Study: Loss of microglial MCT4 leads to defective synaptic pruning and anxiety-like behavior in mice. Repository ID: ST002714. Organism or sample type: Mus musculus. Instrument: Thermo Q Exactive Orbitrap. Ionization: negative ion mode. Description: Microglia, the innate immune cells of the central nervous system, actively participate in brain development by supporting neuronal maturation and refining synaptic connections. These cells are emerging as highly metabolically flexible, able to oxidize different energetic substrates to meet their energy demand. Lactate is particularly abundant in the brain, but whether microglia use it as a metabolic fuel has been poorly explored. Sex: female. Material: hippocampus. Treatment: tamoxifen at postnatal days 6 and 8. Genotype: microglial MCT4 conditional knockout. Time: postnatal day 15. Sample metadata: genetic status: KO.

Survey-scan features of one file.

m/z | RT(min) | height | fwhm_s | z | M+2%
524.278 | 2.52 | 4.5e4 | 4 | 1 | -
156.030 | 2.52 | 1.9e4 | 13 | - | -
157.014 | 2.52 | 9.8e3 | 7 | - | -
158.010 | 2.52 | 8.8e3 | 6 | - | -
185.046 | 2.52 | 8.2e3 | 4 | - | -
160.025 | 2.52 | 8.0e3 | 5 | - | -
223.073 | 2.52 | 7.7e3 | 5 | - | -
129.032 | 2.52 | 7.3e3 | 4 | - | -
161.009 | 2.52 | 7.1e3 | 4 | - | -
183.041 | 2.52 | 6.7e3 | 4 | - | -
149.009 | 2.52 | 6.3e3 | 4 | - | -
195.042 | 2.52 | 6.1e3 | 4 | - | -
197.046 | 2.52 | 4.0e3 | 5 | - | -
201.088 | 2.52 | 3.7e3 | 6 | - | -
108.019 | 2.53 | 8.8e4 | 2 | - | -
93.008 | 2.53 | 8.1e4 | 2 | - | -
122.035 | 2.53 | 7.2e4 | 2 | - | -
120.019 | 2.53 | 7.0e4 | 2 | - | -
99.018 | 2.53 | 6.8e4 | 2 | - | -
147.030 | 2.53 | 6.4e4 | 2 | - | -
124.014 | 2.53 | 5.9e4 | 2 | - | -
157.051 | 2.53 | 5.3e4 | 10 | - | -
116.024 | 2.53 | 5.0e4 | 2 | - | -
134.035 | 2.53 | 4.9e4 | 5 | - | -
104.024 | 2.53 | 4.1e4 | 2 | - | -
117.019 | 2.53 | 4.1e4 | 2 | - | -
100.998 | 2.53 | 4.1e4 | 3 | - | -
69.008 | 2.53 | 3.7e4 | 2 | - | -
118.003 | 2.53 | 3.5e4 | 2 | - | -
159.030 | 2.53 | 3.4e4 | 7 | - | -
94.003 | 2.53 | 3.1e4 | 4 | - | -
80.000 | 2.53 | 3.1e4 | 3 | - | -
97.003 | 2.53 | 3.0e4 | 3 | - | -
66.008 | 2.53 | 2.8e4 | 2 | - | -
132.019 | 2.53 | 2.5e4 | 4 | - | -
102.008 | 2.53 | 2.5e4 | 4 | - | -
107.011 | 2.53 | 2.4e4 | 3 | - | -
145.014 | 2.53 | 2.4e4 | 2 | - | -
143.035 | 2.53 | 2.3e4 | 4 | - | -
161.046 | 2.53 | 2.2e4 | 2 | - | -
133.014 | 2.53 | 2.1e4 | 2 | - | -
103.016 | 2.53 | 2.0e4 | 2 | - | -
170.046 | 2.53 | 1.9e4 | 4 | - | -
98.023 | 2.53 | 1.9e4 | 5 | - | -
144.019 | 2.53 | 1.9e4 | 2 | - | -
119.024 | 2.53 | 1.9e4 | 4 | - | -
89.013 | 2.53 | 1.7e4 | 2 | - | -
65.997 | 2.53 | 1.7e4 | 3 | - | -
123.030 | 2.53 | 1.7e4 | 6 | - | -
138.029 | 2.53 | 1.7e4 | 5 | - | -
174.041 | 2.53 | 1.7e4 | 5 | - | -
109.003 | 2.53 | 1.6e4 | 3 | - | -
111.018 | 2.53 | 1.6e4 | 2 | - | -
186.041 | 2.53 | 1.5e4 | 6 | - | -
119.035 | 2.53 | 1.4e4 | 2 | - | -
121.014 | 2.53 | 1.4e4 | 5 | - | -
96.008 | 2.53 | 1.4e4 | 2 | - | -
130.027 | 2.53 | 1.3e4 | 11 | - | -
106.003 | 2.53 | 1.3e4 | 3 | - | -
136.014 | 2.53 | 1.2e4 | 6 | - | -
98.034 | 2.53 | 1.0e4 | 5 | - | -
171.030 | 2.53 | 9.8e3 | 7 | - | -
79.016 | 2.53 | 9.3e3 | 5 | - | -
137.046 | 2.53 | 7.3e3 | 6 | - | -
140.045 | 2.53 | 6.7e3 | 11 | - | -
151.025 | 2.53 | 6.5e3 | 4 | - | -
177.041 | 2.53 | 6.1e3 | 5 | - | -
146.023 | 2.53 | 5.9e3 | 25 | - | -
115.013 | 2.53 | 5.6e3 | 3 | - | -
128.024 | 2.53 | 4.4e3 | 3 | - | -
72.992 | 2.53 | 4.3e3 | 3 | - | -
528.272 | 2.54 | 1.7e4 | 3 | 1 | -
158.071 | 2.54 | 5.9e3 | 8 | - | -
239.105 | 2.54 | 4.7e3 | 9 | - | -
362.282 | 2.54 | 3.9e3 | 8 | - | -
216.088 | 2.54 | 4.9e3 | 18 | - | -
843.588 | 2.55 | 3.1e3 | 4 | - | -
399.220 | 2.56 | 5.5e4 | 2 | - | -
141.019 | 2.56 | 5.4e4 | 2 | - | -
155.035 | 2.56 | 2.7e4 | 7 | - | -
711.505 | 2.56 | 2.1e4 | 2 | - | -
158.035 | 2.56 | 1.4e4 | 7 | - | -
128.011 | 2.56 | 1.2e4 | 6 | - | -
132.030 | 2.56 | 1.1e4 | 7 | - | -
121.003 | 2.56 | 6.9e3 | 6 | - | -
106.043 | 2.56 | 6.4e3 | 13 | - | -
190.072 | 2.56 | 5.9e3 | 7 | - | -
134.054 | 2.56 | 4.9e3 | 6 | - | -
104.011 | 2.56 | 4.4e3 | 6 | - | -
135.055 | 2.56 | 4.3e3 | 13 | - | -
252.100 | 2.56 | 4.0e3 | 7 | - | -
176.057 | 2.56 | 3.9e3 | 6 | - | -
557.496 | 2.57 | 6.5e4 | 2 | 1 | -
768.546 | 2.57 | 1.2e4 | 36 | - | -
99.044 | 2.57 | 6.5e3 | 26 | - | -
125.023 | 2.57 | 5.4e3 | 13 | - | -
199.097 | 2.57 | 4.9e3 | 18 | - | -
597.368 | 2.57 | 4.5e3 | 4 | - | -
222.120 | 2.57 | 4.1e3 | 4 | - | -
147.945 | 2.57 | 3.9e3 | 11 | - | -
